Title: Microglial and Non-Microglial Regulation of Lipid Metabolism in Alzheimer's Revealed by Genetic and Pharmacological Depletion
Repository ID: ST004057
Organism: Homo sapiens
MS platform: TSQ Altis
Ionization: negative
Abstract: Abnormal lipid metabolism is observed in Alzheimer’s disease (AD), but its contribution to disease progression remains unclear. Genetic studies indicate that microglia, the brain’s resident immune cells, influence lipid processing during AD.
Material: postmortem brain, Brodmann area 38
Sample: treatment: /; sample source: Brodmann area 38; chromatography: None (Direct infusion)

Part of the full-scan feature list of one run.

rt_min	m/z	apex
0.25	662.8	9.3e4
0.25	915.7	8.8e4
0.25	617.7	8.6e4
0.25	634.6	8.6e4
0.25	657.2	8.5e4
0.25	966.9	8.4e4
0.25	644.6	8.2e4
0.25	927.5	7.9e4
0.25	922.6	7.9e4
0.25	615.2	7.9e4
0.25	910.5	7.4e4
0.25	622.9	7.4e4
0.25	996.9	7.1e4
0.25	952.6	7.1e4
0.25	965.6	6.8e4
0.25	978.5	6.7e4
0.25	975.7	6.7e4
0.25	931.6	6.5e4
0.25	924.9	6.5e4
0.25	953.0	5.6e4
0.25	995.9	4.3e4
0.27	682.0	1.4e5
0.27	664.5	1.1e5
0.27	715.2	1.1e5
0.27	737.2	1.1e5
0.27	630.6	1.1e5
0.27	691.9	1.0e5
0.27	681.2	1.0e5
0.27	626.7	1.0e5
0.27	625.8	9.7e4
0.27	669.7	9.7e4
0.27	668.2	9.6e4
0.27	655.0	9.1e4
0.27	680.2	8.7e4
0.27	868.6	8.7e4
0.27	607.4	8.7e4
0.27	610.9	8.6e4
0.27	605.7	7.0e4
0.27	722.0	5.9e4
0.27	998.7	5.2e4
0.28	890.6	1.4e5
0.28	612.8	8.8e4
0.28	932.7	7.7e4
0.28	632.1	6.6e4
0.29	929.6	6.6e4
0.29	936.2	4.9e4
0.31	784.4	1.8e5
0.31	802.4	1.3e5
0.31	989.5	5.6e4
0.31	947.5	5.4e4
0.31	967.9	4.5e4
0.32	619.0	9.0e4
0.32	631.2	8.6e4
0.32	629.9	7.9e4
0.32	605.3	7.3e4
0.32	894.8	4.8e4
0.33	648.6	9.1e4
0.33	703.0	9.1e4
0.33	881.5	9.0e4
0.33	606.2	7.0e4
0.33	965.9	5.6e4
0.33	975.3	4.6e4
0.35	739.5	2.3e5
0.35	875.5	7.3e4
0.35	963.4	5.0e4
0.36	713.9	1.2e5
0.36	801.7	1.0e5
0.36	692.3	7.0e4
0.36	960.1	4.5e4
0.36	650.7	4.4e4
0.37	698.5	1.5e5
0.37	876.6	1.2e5
0.37	691.6	6.1e4
0.37	979.2	6.0e4
0.37	931.6	3.9e4
0.37	968.4	3.8e4
0.39	703.7	1.0e5
0.39	965.0	5.1e4
0.40	641.0	7.1e4
0.40	894.6	6.8e4
0.40	690.7	6.6e4
0.40	604.1	6.5e4
0.40	948.4	6.4e4
0.40	912.6	5.6e4
0.40	898.1	3.8e4
0.41	647.3	7.7e4
0.41	705.5	7.6e4
0.41	902.1	6.1e4
0.41	928.2	4.3e4
0.43	697.0	8.5e4
0.43	947.8	4.9e4
0.43	969.4	4.6e4
0.43	910.2	3.7e4
0.43	947.1	3.6e4
0.43	954.4	3.1e4
0.44	736.4	1.3e5
0.44	973.8	4.5e4
0.44	992.2	4.0e4
0.45	733.2	8.0e4
0.45	704.2	7.8e4
0.45	654.9	7.7e4
0.45	999.0	5.0e4
0.45	986.4	4.7e4
0.45	938.1	3.8e4
0.47	761.5	1.5e5
0.47	757.2	8.7e4
0.47	880.6	7.9e4
0.47	669.0	7.8e4
0.47	674.7	7.5e4
0.47	978.8	5.8e4
0.47	995.5	4.6e4
0.47	923.3	4.1e4
0.47	981.2	4.0e4
0.48	772.0	8.2e4
0.48	655.7	8.1e4
0.48	623.0	5.4e4
0.48	855.3	5.4e4
0.48	992.9	4.0e4
0.49	606.3	7.3e4
0.49	735.2	7.1e4
0.49	899.6	6.8e4
0.49	631.7	6.6e4
0.49	612.9	6.5e4
0.49	962.1	4.4e4
0.49	973.4	3.6e4
0.51	870.9	7.8e4
0.51	856.3	7.5e4
0.51	918.4	6.9e4
0.51	617.8	6.8e4
0.51	644.0	6.8e4
0.51	951.5	4.4e4
0.51	965.6	3.5e4
0.51	944.8	3.5e4
0.52	705.0	7.6e4
0.53	698.0	8.3e4
0.53	800.9	7.6e4
0.53	661.5	6.6e4
0.53	931.9	5.4e4
0.53	621.5	5.0e4
0.53	896.1	5.0e4
0.55	705.9	7.5e4
0.55	624.1	6.9e4
0.55	692.1	6.0e4
0.55	975.9	5.6e4
0.55	985.4	4.2e4
0.56	619.5	1.3e5
0.56	876.7	1.0e5
0.56	720.0	9.2e4
0.56	655.1	8.1e4
0.56	608.1	6.1e4
0.56	894.6	5.7e4
0.56	941.5	5.4e4
0.56	609.5	5.0e4
0.56	988.7	4.7e4
0.56	922.8	4.3e4
0.57	650.5	7.8e4
0.57	741.9	7.6e4
0.57	652.5	7.3e4
0.57	637.7	6.1e4
0.57	976.3	4.6e4
0.57	983.1	4.3e4
0.57	985.9	4.0e4
0.57	935.1	3.7e4
0.59	785.1	1.3e5
0.59	630.0	1.0e5
0.59	982.5	6.3e4
0.59	957.3	5.6e4
0.59	977.3	5.2e4
0.60	611.7	6.2e4
0.60	874.4	6.2e4
0.60	944.8	3.7e4
0.61	641.3	7.2e4
0.61	676.9	6.8e4
0.61	896.8	5.3e4
0.61	879.0	4.9e4
0.61	965.3	4.1e4
0.63	731.2	1.3e5
0.63	881.9	8.3e4
0.63	642.2	7.9e4
0.63	903.9	6.4e4
0.63	733.7	5.4e4
0.63	950.3	5.2e4
0.63	962.4	5.1e4
0.63	928.2	5.1e4
0.63	997.6	4.8e4
0.63	981.6	4.8e4
0.63	970.8	3.4e4
0.64	698.8	1.2e5
0.64	616.6	8.2e4
0.64	606.2	8.0e4
0.64	635.4	7.4e4
0.64	691.3	6.6e4
0.64	894.1	6.4e4
0.64	999.4	4.8e4
0.65	801.4	1.1e5
0.65	706.4	9.8e4
0.65	915.6	8.0e4
0.65	627.4	7.3e4
0.65	897.2	5.2e4
0.67	704.6	8.4e4
0.67	676.3	7.1e4
0.67	911.5	6.7e4
0.67	913.7	6.6e4
0.67	613.9	6.5e4
0.67	959.6	6.3e4
0.67	951.7	4.7e4
0.67	969.6	3.9e4
0.68	612.0	9.6e4
0.68	715.2	9.5e4
0.68	605.9	8.4e4
0.68	623.4	7.3e4
0.68	733.0	7.3e4
0.68	616.1	6.7e4
0.68	643.7	5.7e4
0.68	926.5	5.2e4
0.68	953.1	4.9e4
0.69	633.5	1.0e5
0.69	638.2	8.3e4
0.69	868.3	7.3e4
0.69	930.3	6.0e4
0.69	652.9	5.9e4
0.69	872.3	4.8e4
0.69	963.8	4.5e4
0.69	995.8	4.2e4
0.71	661.0	9.5e4
0.71	631.5	5.9e4
0.71	999.6	2.3e4
0.72	800.5	1.5e5
0.72	761.7	1.4e5
0.72	665.0	1.1e5
0.72	673.7	8.7e4
0.72	869.9	7.4e4
0.72	648.6	7.2e4
0.72	610.3	5.9e4
0.72	954.6	5.2e4
0.72	998.0	4.7e4
0.73	658.1	1.0e5
0.73	671.9	7.4e4
0.73	706.0	7.0e4
0.73	942.8	6.3e4
0.73	867.3	5.3e4
0.73	951.5	4.7e4
0.73	923.4	4.6e4
0.73	924.9	4.2e4
0.75	784.6	2.2e5
0.75	628.3	1.3e5
0.75	906.2	7.5e4
0.75	919.4	6.3e4
0.75	898.3	5.6e4
0.75	960.2	3.6e4
0.76	731.9	7.1e4
0.76	608.6	6.8e4
0.76	641.7	6.5e4
0.76	937.6	4.8e4
0.76	947.4	4.7e4
0.76	973.1	4.2e4
0.78	761.3	1.4e5
0.78	618.8	7.5e4
0.79	630.9	9.6e4
0.79	704.3	8.5e4
0.79	733.4	7.6e4
0.79	985.0	3.8e4
0.80	851.6	1.7e5
0.80	909.4	7.6e4
0.80	615.5	7.5e4
0.80	681.8	5.3e4
0.80	987.3	2.9e4
0.82	612.6	6.1e4
0.82	950.7	5.7e4
0.82	921.1	5.5e4
0.82	969.8	4.5e4
0.83	879.8	7.5e4
0.83	648.1	7.3e4
0.83	656.9	7.2e4
0.83	674.6	6.4e4
0.83	932.2	6.3e4
0.83	942.5	5.2e4
0.83	734.8	5.1e4
0.83	999.1	4.3e4
0.84	633.2	9.0e4
0.84	620.7	8.8e4
0.84	657.5	8.1e4
0.84	670.0	6.8e4
0.84	981.0	6.1e4
0.84	640.6	5.5e4
0.84	974.8	4.9e4
0.84	956.0	4.5e4
0.86	675.5	9.0e4
0.86	656.0	7.9e4
0.86	707.6	7.5e4
0.86	610.0	7.4e4
0.86	616.8	6.8e4
0.86	986.9	6.5e4
0.86	692.3	5.4e4
0.86	968.6	5.3e4
0.86	967.2	4.8e4
0.86	896.1	4.6e4
0.86	948.0	3.0e4
0.87	874.2	8.2e4
0.87	997.0	3.4e4
0.88	660.4	8.7e4
0.88	948.6	5.5e4
0.88	965.8	5.5e4
0.88	930.3	4.4e4
0.90	649.6	7.8e4
0.90	735.8	7.2e4
0.90	882.0	6.3e4
0.90	925.1	4.0e4
0.91	918.9	9.0e4
0.91	895.2	6.4e4
0.91	635.5	4.7e4
0.95	908.1	4.0e4
0.95	947.0	3.7e4
